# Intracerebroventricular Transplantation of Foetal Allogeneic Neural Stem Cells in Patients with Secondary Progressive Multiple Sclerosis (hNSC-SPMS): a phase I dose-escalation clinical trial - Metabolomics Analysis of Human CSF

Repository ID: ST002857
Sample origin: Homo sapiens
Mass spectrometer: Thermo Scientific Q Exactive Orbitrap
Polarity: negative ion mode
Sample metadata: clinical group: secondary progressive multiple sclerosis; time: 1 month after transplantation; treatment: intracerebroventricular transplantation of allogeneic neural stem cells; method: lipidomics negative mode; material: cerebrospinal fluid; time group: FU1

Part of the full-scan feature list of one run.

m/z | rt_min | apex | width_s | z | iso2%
207.139 | 4.41 | 8.1e3 | 8 | - | -
489.250 | 4.41 | 2.7e4 | 31 | - | -
181.053 | 4.41 | 1.6e4 | 64 | - | -
502.209 | 4.41 | 1.3e4 | 26 | - | -
160.973 | 4.41 | 8.0e3 | 8 | - | -
719.151 | 4.41 | 8.0e3 | 3 | - | -
701.334 | 4.42 | 2.2e4 | 28 | - | -
164.839 | 4.42 | 2.0e4 | 30 | - | -
270.253 | 4.42 | 9.4e3 | 13 | - | -
365.266 | 4.43 | 2.1e4 | 31 | - | -
527.257 | 4.43 | 1.6e4 | 39 | - | -
347.974 | 4.43 | 8.2e3 | 4 | - | -
176.960 | 4.43 | 7.5e3 | 6 | - | -
198.907 | 4.44 | 5.3e4 | 61 | - | -
646.132 | 4.44 | 1.1e4 | 32 | - | -
1097.956 | 4.44 | 1.1e4 | 35 | - | -
340.204 | 4.44 | 1.1e4 | 37 | - | -
233.155 | 4.44 | 9.6e3 | 24 | - | -
208.109 | 4.44 | 8.0e3 | 4 | - | -
702.543 | 4.44 | 7.8e3 | 3 | - | -
203.059 | 4.44 | 7.2e3 | 3 | - | -
403.001 | 4.44 | 2.2e4 | 25 | - | -
191.858 | 4.44 | 2.0e4 | 39 | - | -
475.384 | 4.44 | 8.7e3 | 4 | - | -
859.708 | 4.44 | 8.2e3 | 3 | - | -
615.297 | 4.44 | 8.0e3 | 7 | - | -
156.990 | 4.44 | 7.8e3 | 2 | - | -
596.102 | 4.44 | 6.5e3 | 3 | - | -
413.155 | 4.45 | 5.7e4 | 34 | - | -
227.108 | 4.45 | 4.2e4 | 70 | 1 | -
211.929 | 4.45 | 2.9e4 | 29 | - | -
454.173 | 4.45 | 1.2e4 | 30 | - | -
695.300 | 4.45 | 8.4e3 | 10 | - | -
139.006 | 4.46 | 4.0e4 | 68 | - | -
245.895 | 4.46 | 3.1e4 | 26 | - | -
288.996 | 4.46 | 2.5e4 | 46 | - | -
320.998 | 4.46 | 1.9e4 | 19 | - | -
200.904 | 4.46 | 1.9e4 | 59 | - | -
572.113 | 4.46 | 1.8e4 | 31 | - | -
391.306 | 4.46 | 1.7e4 | 36 | - | -
181.952 | 4.46 | 1.7e4 | 33 | - | -
422.192 | 4.46 | 1.6e4 | 31 | - | -
309.175 | 4.46 | 1.3e4 | 62 | - | -
142.019 | 4.46 | 8.4e3 | 16 | - | -
216.880 | 4.46 | 2.4e4 | 32 | - | -
417.323 | 4.46 | 2.4e4 | 27 | - | -
305.216 | 4.46 | 2.1e4 | 64 | - | -
292.204 | 4.46 | 1.4e4 | 41 | - | -
284.162 | 4.46 | 1.0e4 | 5 | - | -
279.164 | 4.46 | 1.0e4 | 24 | - | -
448.065 | 4.46 | 7.9e3 | 6 | - | -
397.245 | 4.47 | 1.6e4 | 78 | - | -
441.018 | 4.47 | 9.1e3 | 4 | - | -
187.133 | 4.47 | 6.7e3 | 4 | - | -
167.019 | 4.47 | 6.7e3 | 4 | - | -
421.188 | 4.48 | 6.0e4 | 75 | - | -
437.209 | 4.48 | 3.6e4 | 60 | - | -
326.188 | 4.48 | 1.9e4 | 60 | - | -
243.900 | 4.49 | 6.8e4 | 27 | - | -
302.148 | 4.49 | 1.7e4 | 58 | - | -
357.142 | 4.49 | 1.3e4 | 52 | - | -
129.055 | 4.49 | 1.2e4 | 80 | - | -
240.969 | 4.49 | 1.1e4 | 28 | - | -
243.180 | 4.49 | 9.7e3 | 4 | - | -
135.044 | 4.49 | 7.8e3 | 7 | - | -
261.030 | 4.49 | 6.8e3 | 3 | - | -
478.253 | 4.49 | 6.5e4 | 63 | - | -
417.193 | 4.49 | 5.3e4 | 48 | - | -
463.235 | 4.49 | 2.0e4 | 36 | - | -
321.051 | 4.49 | 8.5e3 | 5 | - | -
478.217 | 4.50 | 1.2e4 | 27 | - | -
643.577 | 4.50 | 7.4e3 | 6 | - | -
273.979 | 4.51 | 1.7e4 | 33 | - | -
473.219 | 4.51 | 1.0e4 | 26 | - | -
159.102 | 4.51 | 9.5e3 | 5 | - | -
337.946 | 4.51 | 7.6e3 | 4 | - | -
343.192 | 4.52 | 2.1e4 | 67 | - | -
418.196 | 4.52 | 1.5e4 | 44 | - | -
367.359 | 4.52 | 9.4e3 | 3 | - | -
156.990 | 4.52 | 8.7e3 | 5 | - | -
282.252 | 4.52 | 8.3e3 | 3 | - | -
377.967 | 4.52 | 7.1e3 | 5 | - | -
511.234 | 4.52 | 1.8e4 | 50 | - | -
213.926 | 4.52 | 9.6e3 | 18 | - | -
375.182 | 4.53 | 6.9e4 | 67 | - | -
524.113 | 4.53 | 1.6e4 | 31 | - | -
178.942 | 4.53 | 1.6e4 | 47 | - | -
192.114 | 4.53 | 1.1e4 | 11 | - | -
270.216 | 4.53 | 9.7e3 | 18 | - | -
387.098 | 4.53 | 9.4e3 | 7 | - | -
277.185 | 4.54 | 9.0e4 | 67 | - | -
162.842 | 4.54 | 2.2e4 | 50 | - | -
485.004 | 4.54 | 1.9e4 | 16 | - | -
165.058 | 4.54 | 1.5e4 | 43 | - | -
503.202 | 4.54 | 1.2e4 | 27 | - | -
298.157 | 4.54 | 8.3e3 | 4 | - | -
394.961 | 4.54 | 8.2e3 | 5 | - | -
291.201 | 4.55 | 6.2e4 | 67 | - | -
339.201 | 4.55 | 4.6e4 | 70 | - | -
195.933 | 4.55 | 3.7e4 | 33 | - | -
